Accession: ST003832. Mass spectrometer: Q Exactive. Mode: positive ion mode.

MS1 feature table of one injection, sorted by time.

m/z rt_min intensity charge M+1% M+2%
358.163 9.12 3.4e5 - - -
152.032 9.12 2.9e5 - - -
185.032 9.12 2.4e5 - - -
337.135 9.12 1.2e5 - - -
542.069 9.12 1.1e5 - - -
85.052 9.14 4.9e5 - - -
122.096 9.14 3.9e5 - - -
686.096 9.14 3.6e5 - - -
477.163 9.14 3.0e5 - - -
506.130 9.14 2.0e5 - - -
75.031 9.14 1.8e5 - - -
130.059 9.16 4.6e5 - - -
73.789 9.16 1.8e5 - - -
102.078 9.16 1.1e5 - - -
74.096 9.16 9.2e4 - - -
126.022 9.19 3.1e5 - - -
147.059 9.21 3.8e5 - - -
73.790 9.21 3.0e5 - - -
279.159 9.21 1.1e5 - - -
73.901 9.21 6.6e4 - - -
115.050 9.24 3.1e5 - - -
848.132 9.26 4.7e5 1 34 -
123.055 9.26 4.1e5 - - -
74.023 9.26 3.9e5 - - -
155.043 9.26 3.8e5 - - -
278.087 9.26 2.2e5 - - -
112.039 9.26 1.7e5 - - -
80.049 9.26 1.4e5 - - -
73.028 9.26 1.1e5 - - -
266.087 9.29 2.6e5 - - -
130.206 9.29 2.4e5 - - -
85.028 9.29 2.4e5 - - -
146.981 9.29 1.8e5 - - -
111.055 9.29 1.7e5 - - -
483.109 9.31 2.0e5 - - -
189.196 9.31 1.9e5 - - -
317.078 9.31 1.1e5 - - -
157.061 9.33 4.1e5 - - -
144.982 9.33 4.0e5 - - -
361.182 9.33 3.4e5 - - -
215.066 9.33 3.3e5 - - -
231.097 9.33 2.6e5 - - -
228.090 9.33 2.1e5 - - -
243.097 9.33 2.1e5 - - -
143.045 9.33 1.7e5 - - -
327.007 9.33 1.2e5 - - -
225.071 9.33 1.2e5 - - -
220.081 9.33 1.2e5 - - -
90.055 9.36 3.8e5 - - -
413.037 9.36 3.3e5 - - -
492.114 9.36 2.9e5 - - -
113.023 9.36 1.8e5 - - -
323.119 9.36 1.6e5 - - -
178.123 9.36 1.3e5 - - -
197.056 9.36 1.2e5 - - -
315.011 9.36 1.0e5 - - -
205.082 9.36 8.4e4 - - -
275.087 9.36 7.4e4 - - -
133.066 9.38 4.8e5 - - -
284.028 9.38 2.9e5 - - -
87.044 9.38 2.7e5 - - -
473.119 9.38 2.5e5 - - -
272.043 9.38 2.3e5 - - -
133.021 9.38 2.2e5 - - -
102.128 9.38 1.8e5 - - -
375.052 9.38 1.7e5 - - -
276.071 9.38 1.7e5 - - -
195.069 9.38 1.5e5 - - -
737.136 9.38 1.2e5 - - -
419.110 9.38 1.1e5 - - -
128.034 9.38 1.0e5 - - -
140.034 9.38 1.0e5 - - -
377.028 9.38 9.4e4 - - -
191.128 9.38 8.5e4 - - -
293.084 9.38 7.8e4 - - -
394.078 9.41 4.0e5 - - -
372.043 9.41 3.4e5 2 35 -
268.102 9.41 2.7e5 - - -
159.029 9.41 2.6e5 - - -
588.086 9.41 2.0e5 - - -
744.091 9.41 1.9e5 - - -
217.082 9.41 1.8e5 - - -
295.113 9.41 1.8e5 - - -
156.029 9.41 1.8e5 - - -
323.144 9.41 1.7e5 - - -
245.065 9.41 1.6e5 - - -
351.055 9.41 1.6e5 - - -
230.027 9.41 1.4e5 - - -
240.048 9.41 1.4e5 - - -
208.045 9.41 1.3e5 - - -
208.093 9.41 1.3e5 - - -
232.081 9.41 1.2e5 - - -
144.029 9.41 1.1e5 - - -
379.101 9.41 1.1e5 - - -
573.097 9.41 8.5e4 - - -
566.060 9.41 8.0e4 - - -
373.037 9.43 4.7e5 1 15 -
210.061 9.43 4.0e5 - - -
742.093 9.43 3.0e5 - - -
218.066 9.43 2.0e5 - - -
395.027 9.43 1.9e5 - - -
171.040 9.43 1.7e5 - - -
312.092 9.43 1.7e5 - - -
111.008 9.43 1.3e5 - - -
244.081 9.43 1.2e5 - - -
259.092 9.43 1.1e5 - - -
433.331 9.43 1.1e5 - - -
100.076 9.43 1.0e5 - - -
248.076 9.43 9.1e4 - - -
263.087 9.46 4.3e5 - - -
86.060 9.46 3.7e5 - - -
385.054 9.46 2.9e5 - - -
364.055 9.46 2.7e5 2 38 -
461.016 9.46 2.5e5 - - -
321.092 9.46 2.3e5 - - -
142.022 9.46 1.7e5 - - -
101.060 9.46 1.6e5 - - -
593.041 9.46 1.5e5 - - -
554.115 9.46 1.2e5 - - -
292.972 9.46 1.1e5 - - -
190.082 9.46 1.0e5 - - -
384.058 9.46 1.0e5 - - -
329.004 9.46 9.8e4 - - -
127.039 9.46 9.1e4 - - -
189.051 9.46 8.3e4 - - -
154.050 9.46 8.0e4 - - -
276.195 9.46 7.6e4 - - -
247.129 9.46 7.3e4 - - -
213.048 9.48 4.7e5 - - -
232.043 9.48 3.9e5 - - -
294.082 9.48 3.0e5 - - -
368.049 9.48 2.4e5 - - -
173.056 9.48 2.4e5 - - -
431.060 9.48 2.4e5 - - -
339.103 9.48 2.4e5 - - -
408.106 9.48 2.3e5 - - -
426.104 9.48 2.0e5 - - -
210.097 9.48 2.0e5 - - -
370.097 9.48 1.4e5 - - -
117.066 9.48 1.4e5 - - -
296.097 9.48 1.3e5 - - -
438.104 9.48 1.0e5 - - -
347.057 9.48 1.0e5 - - -
178.071 9.48 1.0e5 - - -
306.081 9.48 8.9e4 - - -
322.076 9.48 7.6e4 - - -
298.096 9.50 4.0e5 - - -
252.071 9.50 3.7e5 - - -
368.099 9.50 3.3e5 - - -
206.066 9.50 3.1e5 - - -
134.045 9.50 2.7e5 - - -
559.058 9.50 2.3e5 1 38 -
398.016 9.50 2.0e5 - - -
567.054 9.50 2.0e5 - - -
324.092 9.50 1.4e5 - - -
231.061 9.50 1.1e5 - - -
163.072 9.50 1.1e5 - - -
200.076 9.50 1.0e5 - - -
391.097 9.50 1.0e5 - - -
160.060 9.50 9.9e4 - - -
88.112 9.53 2.1e5 - - -
77.021 9.53 1.6e5 - - -
142.032 9.53 1.6e5 - - -
290.098 9.53 1.5e5 - - -
245.113 9.53 1.3e5 - - -
435.093 9.53 1.2e5 - - -
290.080 9.53 1.1e5 - - -
92.046 9.55 2.7e5 - - -
668.141 9.55 2.2e5 - - -
290.067 9.55 2.1e5 - - -
291.064 9.55 1.8e5 - - -
267.097 9.55 1.7e5 - - -
109.054 9.55 1.7e5 - - -
96.044 9.55 1.4e5 - - -
391.018 9.55 1.4e5 - - -
155.044 9.55 1.3e5 - - -
400.080 9.55 1.2e5 - - -
245.059 9.55 1.2e5 - - -
232.093 9.55 8.0e4 - - -
250.092 9.58 4.8e5 - - -
85.028 9.58 3.2e5 - - -
281.061 9.58 2.8e5 - - -
338.119 9.60 4.4e5 - - -
346.046 9.60 4.3e5 - - -
130.057 9.60 3.7e5 - - -
86.096 9.60 2.8e5 - - -
507.114 9.60 2.7e5 - - -
519.179 9.60 1.9e5 - - -
131.056 9.60 1.7e5 - - -
230.140 9.60 1.6e5 - - -
566.105 9.63 2.2e5 - - -
170.042 9.63 2.0e5 - - -
198.053 9.63 2.0e5 - - -
175.071 9.63 1.5e5 - - -
425.043 9.65 1.8e5 - - -
75.031 9.65 1.7e5 - - -
367.094 9.65 1.2e5 - - -
184.046 9.67 3.9e5 - - -
85.028 9.67 3.3e5 - - -
80.973 9.67 2.6e5 - - -
